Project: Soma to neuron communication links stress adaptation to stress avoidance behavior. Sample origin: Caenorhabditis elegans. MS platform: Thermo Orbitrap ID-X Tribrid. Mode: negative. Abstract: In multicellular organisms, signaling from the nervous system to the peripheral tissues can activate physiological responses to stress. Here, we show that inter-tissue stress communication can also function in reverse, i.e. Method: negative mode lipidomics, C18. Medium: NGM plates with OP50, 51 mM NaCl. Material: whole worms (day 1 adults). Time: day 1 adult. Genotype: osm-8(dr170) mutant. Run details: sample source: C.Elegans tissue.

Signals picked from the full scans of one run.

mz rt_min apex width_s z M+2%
294.987 26.32 5.3e4 7 - -
255.048 26.32 4.8e4 10 - -
797.040 26.34 2.2e5 5 - -
373.010 26.34 2.1e5 7 - -
537.016 26.34 1.9e5 5 - -
481.982 26.34 1.8e5 5 - -
291.007 26.34 1.7e5 8 - -
317.976 26.34 1.6e5 8 - -
455.013 26.34 1.6e5 7 - -
472.003 26.34 1.4e5 67 1 -
879.043 26.34 1.2e5 5 - -
554.006 26.34 1.2e5 8 - -
399.979 26.34 1.1e5 8 - -
619.019 26.34 1.0e5 6 - -
701.022 26.34 9.9e4 5 - -
350.160 26.34 9.0e4 11 1 -
636.009 26.34 6.8e4 7 - -
563.985 26.34 6.3e4 5 - -
475.254 26.34 5.9e4 11 - -
444.984 26.34 5.8e4 140 - -
493.265 26.34 5.5e4 9 - -
319.002 26.34 5.2e4 8 - -
334.013 26.34 4.9e4 3 - -
718.012 26.34 4.9e4 7 - -
526.987 26.34 4.7e4 9 - -
498.019 26.34 4.6e4 5 - -
695.050 26.34 4.5e4 5 - -
519.281 26.34 4.3e4 9 - -
491.286 26.34 4.1e4 6 - -
322.972 26.34 4.0e4 4 - -
355.995 26.34 3.9e4 7 - -
401.005 26.34 3.9e4 9 - -
421.244 26.34 3.4e4 10 - -
283.191 26.34 3.4e4 13 - -
839.029 26.36 1.9e5 5 - -
407.192 26.36 1.4e5 9 1 -
398.982 26.36 1.4e5 6 - -
316.979 26.36 1.3e5 6 - -
299.006 26.36 1.3e5 6 - -
391.197 26.36 1.2e5 9 1 -
480.985 26.36 1.1e5 6 - -
375.202 26.36 1.1e5 9 - -
567.006 26.36 9.3e4 5 - -
403.021 26.36 9.1e4 6 - -
461.239 26.36 9.0e4 9 - -
485.003 26.36 8.8e4 5 - -
465.234 26.36 8.3e4 6 - -
463.012 26.36 8.3e4 6 - -
477.234 26.36 8.2e4 9 1 -
395.192 26.36 8.1e4 9 - -
485.024 26.36 7.9e4 8 - -
435.223 26.36 7.8e4 8 - -
403.000 26.36 7.8e4 8 - -
381.009 26.36 7.8e4 6 - -
433.244 26.36 7.8e4 8 - -
449.239 26.36 7.4e4 8 - -
379.197 26.36 7.3e4 10 - -
283.028 26.36 6.8e4 5 - -
562.988 26.36 6.8e4 6 - -
321.018 26.36 6.6e4 7 - -
389.217 26.36 6.5e4 10 - -
481.229 26.36 6.4e4 9 - -
505.265 26.36 6.3e4 8 - -
482.979 26.36 6.0e4 5 - -
509.260 26.36 5.8e4 6 - -
567.027 26.36 5.7e4 6 - -
491.249 26.36 5.7e4 9 - -
437.239 26.36 5.5e4 6 - -
533.296 26.36 5.5e4 7 - -
377.181 26.36 5.2e4 9 - -
489.234 26.36 5.2e4 10 - -
477.270 26.36 5.1e4 10 - -
318.974 26.36 5.1e4 6 - -
473.275 26.36 5.1e4 9 - -
453.234 26.36 5.0e4 9 - -
469.229 26.36 5.0e4 10 - -
400.977 26.36 4.9e4 5 - -
483.008 26.36 4.8e4 6 - -
535.276 26.36 4.7e4 10 - -
523.276 26.36 4.6e4 6 - -
427.197 26.36 4.6e4 8 - -
297.095 26.36 4.5e4 9 - -
547.276 26.36 4.5e4 7 - -
690.995 26.36 4.4e4 5 - -
461.275 26.36 4.2e4 9 - -
521.260 26.36 4.2e4 8 - -
320.997 26.36 4.0e4 7 - -
608.992 26.36 4.0e4 9 - -
393.213 26.36 4.0e4 9 - -
487.254 26.36 3.9e4 10 - -
457.244 26.36 3.8e4 9 - -
567.302 26.36 3.8e4 7 - -
517.265 26.36 3.8e4 10 - -
772.999 26.36 3.7e4 5 - -
503.249 26.36 3.6e4 9 - -
507.281 26.36 3.5e4 7 - -
269.064 26.36 3.4e4 10 - -
551.271 26.36 3.3e4 8 - -
551.307 26.36 3.3e4 8 - -
343.212 26.36 3.2e4 13 - -
511.017 26.38 1.6e5 6 - -
799.014 26.38 1.1e5 6 1 -
841.002 26.38 1.1e5 5 - -
445.244 26.38 8.0e4 9 - -
489.270 26.38 5.2e4 10 - -
493.229 26.38 4.8e4 10 - -
377.218 26.38 4.2e4 11 - -
451.218 26.38 3.9e4 9 - -
429.249 26.38 3.7e4 11 - -
417.249 26.38 3.7e4 10 - -
563.307 26.38 3.6e4 9 - -
479.249 26.38 3.5e4 10 - -
549.291 26.38 3.3e4 9 - -
574.993 26.41 4.8e4 7 - -
446.954 26.44 1.3e5 9 - -
427.018 26.44 8.3e4 9 - -
509.021 26.44 7.1e4 8 - -
610.960 26.44 5.6e4 8 - -
360.941 26.44 3.5e4 5 - -
656.996 26.44 3.4e4 6 - -
692.963 26.44 3.4e4 4 - -
364.951 26.45 2.0e5 9 1 -
345.015 26.45 9.4e4 9 1 -
528.957 26.45 8.1e4 9 - -
305.059 26.45 4.6e4 11 - -
263.012 26.45 3.6e4 13 - -
492.990 26.46 4.7e4 8 - -
410.987 26.46 4.7e4 8 - -
486.947 26.46 3.8e4 4 - -
342.876 26.47 6.0e4 5 - -
260.873 26.48 9.6e4 5 - -
276.874 26.48 7.4e4 4 - -
424.879 26.48 4.1e4 5 - -
285.923 26.48 3.6e4 5 - -
404.943 26.48 3.5e4 4 - -
274.879 26.48 3.2e4 4 - -
272.860 26.49 3.8e4 5 - -
250.867 26.49 3.4e4 5 - -
254.865 26.49 4.0e4 8 - -
272.883 26.50 6.5e4 5 - -
440.949 26.50 3.5e4 10 - -
253.866 26.51 4.0e4 8 - -
358.946 26.52 4.5e4 8 - -
256.866 26.53 6.5e4 9 - -
447.034 26.54 4.2e4 8 - -
283.028 26.54 9.9e4 18 - -
365.031 26.54 4.6e4 13 - -
288.994 26.55 3.4e4 83 - -
288.030 26.57 5.6e4 27 - -
406.171 28.14 3.2e4 111 - -
540.265 28.23 3.3e4 182 - -
472.203 28.57 3.2e4 84 - -
477.197 29.28 3.2e4 96 - -
258.106 29.32 3.3e4 136 - -
